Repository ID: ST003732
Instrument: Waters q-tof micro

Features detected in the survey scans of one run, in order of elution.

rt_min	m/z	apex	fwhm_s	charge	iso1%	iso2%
4.14	885.547	2.4e3	4	1	68	-
4.14	779.541	1.6e3	2	-	-	-
4.14	605.543	5.8e3	6	1	23	-
4.14	760.524	3.2e3	3	-	-	-
4.14	779.582	2.1e3	2	-	-	-
4.14	866.569	1.7e3	1	-	-	-
4.15	623.505	7.4e3	2	1	55	-
4.15	649.520	6.4e3	3	1	44	19
4.15	745.491	2.3e3	2	-	-	-
4.15	935.560	1.4e3	2	-	-	-
4.15	930.608	9.4e3	3	1	53	33
4.16	925.515	2.1e3	2	1	67	-
4.16	882.596	1.9e3	5	-	-	-
4.16	707.321	1.8e3	2	-	-	-
4.17	707.033	7.3e3	2	-	-	-
4.17	341.305	4.9e3	3	1	24	-
4.17	707.176	4.5e3	2	-	-	-
4.17	865.573	3.3e3	6	-	-	-
4.17	583.324	3.2e3	3	1	35	-
4.17	842.570	2.0e3	3	-	-	-
4.17	269.227	1.9e3	2	-	-	-
4.17	702.532	3.2e3	4	-	-	-
4.18	816.552	4.3e3	2	-	-	-
4.18	844.614	4.2e3	3	-	-	-
4.18	538.518	1.8e3	2	1	39	-
4.18	707.675	1.4e3	3	-	-	-
4.18	768.546	1.6e3	3	-	-	-
4.18	864.570	9.5e3	6	-	-	-
4.18	725.556	8.4e3	3	1	41	-
4.18	641.551	1.9e3	4	-	-	-
4.18	925.532	1.5e3	2	-	-	-
4.19	691.545	1.6e3	4	-	-	-
4.19	510.489	1.0e4	2	1	34	-
4.19	820.521	2.0e3	3	-	-	-
4.19	185.077	2.0e3	6	-	-	-
4.20	837.612	8.0e3	4	1	18	-
4.20	782.853	7.4e3	2	-	-	-
4.20	885.629	2.4e3	2	-	-	-
4.20	783.021	2.4e3	2	-	-	-
4.20	474.465	2.2e3	2	-	-	-
4.20	744.487	1.4e3	2	-	-	-
4.20	733.618	5.3e3	2	-	-	-
4.20	714.507	2.9e3	6	-	-	-
4.20	768.587	1.6e3	2	-	-	-
4.20	808.853	1.9e3	2	-	-	-
4.20	364.266	1.5e3	2	-	-	-
4.21	734.353	1.2e4	2	-	-	-
4.21	733.845	5.3e3	2	-	-	-
4.21	733.352	3.4e3	2	-	-	-
4.21	758.820	2.7e3	1	-	-	-
4.21	734.286	1.8e3	2	-	-	-
4.21	733.283	1.4e3	2	-	-	-
4.22	752.522	2.7e3	3	-	-	-
4.22	733.478	1.5e3	5	-	-	-
4.23	812.600	5.6e3	6	-	-	-
4.23	715.508	1.6e3	1	-	-	-
4.23	1134.327	1.5e3	2	-	-	-
4.24	752.537	2.9e3	3	-	-	-
4.24	729.589	4.9e3	2	-	-	-
4.24	1146.320	1.6e3	2	-	-	-
4.24	759.385	1.5e3	3	-	-	-
4.24	760.389	1.5e3	2	-	-	-
4.24	1171.838	1.4e3	2	-	-	-
4.24	838.629	1.4e3	3	-	-	-
4.24	732.617	5.9e3	8	-	-	-
4.24	759.083	5.8e3	2	1	12	-
4.24	759.231	3.4e3	2	-	-	-
4.24	339.288	1.8e3	3	-	-	-
4.25	744.577	3.0e3	1	-	-	-
4.25	758.447	1.9e3	1	-	-	-
4.25	819.613	1.8e3	2	-	-	-
4.25	758.370	1.6e3	3	-	-	-
4.25	500.484	4.8e3	3	-	-	-
4.25	890.585	3.7e3	4	1	21	-
4.25	797.528	3.5e3	5	-	-	-
4.25	813.555	1.8e3	3	-	-	-
4.25	763.582	1.5e3	4	-	-	-
4.25	558.486	5.3e3	2	1	39	-
4.25	775.551	2.8e3	3	-	-	-
4.25	718.557	2.1e3	3	-	-	-
4.26	551.504	6.6e3	3	1	37	-
4.26	758.633	5.8e3	9	-	-	-
4.26	774.550	2.5e3	4	-	-	-
4.26	771.518	9.8e3	3	-	-	-
4.26	837.547	6.2e3	8	-	-	-
4.26	773.519	1.6e3	2	-	-	-
4.26	796.522	6.8e3	7	-	-	-
4.26	768.566	5.4e3	2	-	-	-
4.26	848.547	2.3e3	6	1	42	-
4.26	865.569	2.3e3	3	-	-	-
4.26	1146.319	1.5e3	2	-	-	-
4.27	793.584	6.2e3	3	-	-	-
4.27	702.547	2.1e3	1	-	-	-
4.27	799.538	1.4e3	3	-	-	-
4.27	822.527	2.7e3	1	-	-	-
4.27	757.546	2.6e3	5	-	-	-
4.27	788.527	1.4e3	1	-	-	-
4.28	705.564	1.1e4	2	-	-	-
4.28	770.512	9.4e3	3	-	-	-
4.28	1146.329	2.7e3	4	-	-	-
4.28	1133.318	2.4e3	3	1	89	-
4.28	885.549	1.8e3	3	-	-	-
4.28	769.590	1.7e3	4	-	-	-
4.28	800.555	1.7e3	2	-	-	-
4.28	714.544	6.2e3	2	1	51	-
4.28	882.604	1.9e3	2	1	38	-
4.28	775.541	1.9e3	1	-	-	-
4.28	338.343	1.7e3	2	-	-	-
4.28	862.624	4.8e3	3	-	-	-
4.28	731.577	4.1e3	3	-	-	-
4.28	641.551	1.6e3	3	-	-	-
4.28	733.716	1.5e3	2	-	-	-
4.29	884.619	6.4e3	3	1	69	-
4.29	1133.819	3.2e3	3	-	-	-
4.29	718.544	2.7e3	3	-	-	-
4.29	856.578	2.2e3	2	-	-	-
4.29	798.531	2.1e3	7	-	-	-
4.29	846.603	1.1e4	3	1	57	14
4.29	1146.829	3.8e3	4	-	-	-
4.29	899.600	2.1e3	2	1	50	-
4.29	823.528	1.7e3	3	-	-	-
4.29	1160.335	2.2e3	3	-	-	-
4.30	817.564	3.2e3	2	-	-	-
4.30	732.472	2.8e3	6	-	-	-
4.30	764.534	2.6e3	2	1	78	-
4.30	732.435	1.7e3	2	-	-	-
4.30	873.585	1.5e3	4	-	-	-
4.30	1147.330	2.4e3	4	-	-	-
4.30	640.582	2.3e3	3	-	-	-
4.30	777.553	1.4e3	7	-	-	-
4.30	733.204	3.8e3	3	-	-	-
4.30	1159.329	1.9e3	6	2	124	-
4.30	734.354	1.8e3	3	-	-	-
4.30	772.581	1.6e3	3	-	-	-
4.30	613.558	1.5e3	4	1	50	-
4.31	733.059	5.6e3	3	-	-	-
4.31	724.529	3.3e3	3	1	54	-
4.31	763.532	2.2e3	2	-	-	-
4.31	639.567	1.9e3	3	-	-	-
4.31	733.479	1.7e3	2	-	-	-
4.31	710.514	1.2e4	3	1	46	11
4.31	736.523	5.3e3	4	-	-	-
4.31	598.486	3.6e3	3	-	-	-
4.31	759.827	1.4e3	4	1	67	-
4.31	822.521	1.5e3	1	-	-	-
4.31	890.601	1.4e3	2	-	-	-
4.32	759.085	9.0e3	3	-	-	-
4.32	759.231	6.2e3	3	-	-	-
4.32	664.493	6.0e3	3	1	51	-
4.32	615.537	4.8e3	3	1	46	12
4.32	760.392	2.8e3	3	-	-	-
4.32	875.564	2.1e3	2	1	57	-
4.32	732.363	1.7e3	3	-	-	-
4.32	759.377	1.5e3	4	2	138	-
4.32	342.248	1.4e3	3	-	-	-
4.34	842.575	2.2e3	4	-	-	-
4.34	651.536	5.5e3	4	1	47	-
4.34	778.545	4.6e3	3	1	45	-
4.34	784.869	1.2e4	2	-	-	-
4.34	736.581	7.9e3	2	-	-	-
4.35	743.528	4.9e3	3	1	61	-
4.35	785.038	3.2e3	3	-	-	-
4.35	796.516	2.5e3	2	-	-	-
4.35	759.495	2.1e3	8	-	-	-
4.35	847.607	1.7e3	3	-	-	-
4.35	839.564	6.0e3	17	-	-	-
4.35	763.525	5.4e3	3	-	-	-
4.36	814.564	9.7e3	5	1	55	-
4.36	788.597	6.5e3	4	-	-	-
4.36	744.574	3.6e3	1	-	-	-
4.36	706.537	4.6e3	3	1	44	-
4.36	840.578	3.9e3	5	1	36	-
4.36	550.491	3.6e3	3	1	28	-
4.36	841.601	2.0e3	2	-	-	-
4.37	502.496	2.4e3	2	1	38	-
4.37	778.576	1.7e3	2	-	-	-
4.37	823.538	1.5e3	2	-	-	-
4.37	549.489	1.0e4	3	-	-	-
4.37	628.535	2.1e3	4	-	-	-
4.37	502.501	1.8e3	2	-	-	-
4.38	685.567	2.8e3	2	-	-	-
4.38	712.490	2.7e3	3	1	43	-
4.38	812.534	2.5e3	6	-	-	-
4.38	763.610	2.1e3	2	-	-	-
4.38	804.492	2.0e3	2	1	41	-
4.38	718.569	1.1e4	2	1	22	-
4.38	830.566	6.7e3	5	1	55	-
4.38	762.593	5.9e3	2	-	-	-
4.38	822.533	3.6e3	5	-	-	-
4.38	724.554	3.5e3	2	1	22	-
4.38	840.587	2.9e3	2	-	-	-
4.38	600.501	1.5e3	2	-	-	-
4.38	738.516	1.2e4	3	1	44	-
4.38	653.551	7.4e3	3	1	45	-
4.38	719.535	4.0e3	4	-	-	-
4.38	930.611	2.1e3	1	-	-	-
4.38	914.579	1.8e3	2	-	-	-
4.38	758.496	1.6e3	4	-	-	-
4.39	838.562	1.2e4	16	-	-	-
4.39	738.523	1.2e4	2	1	43	-
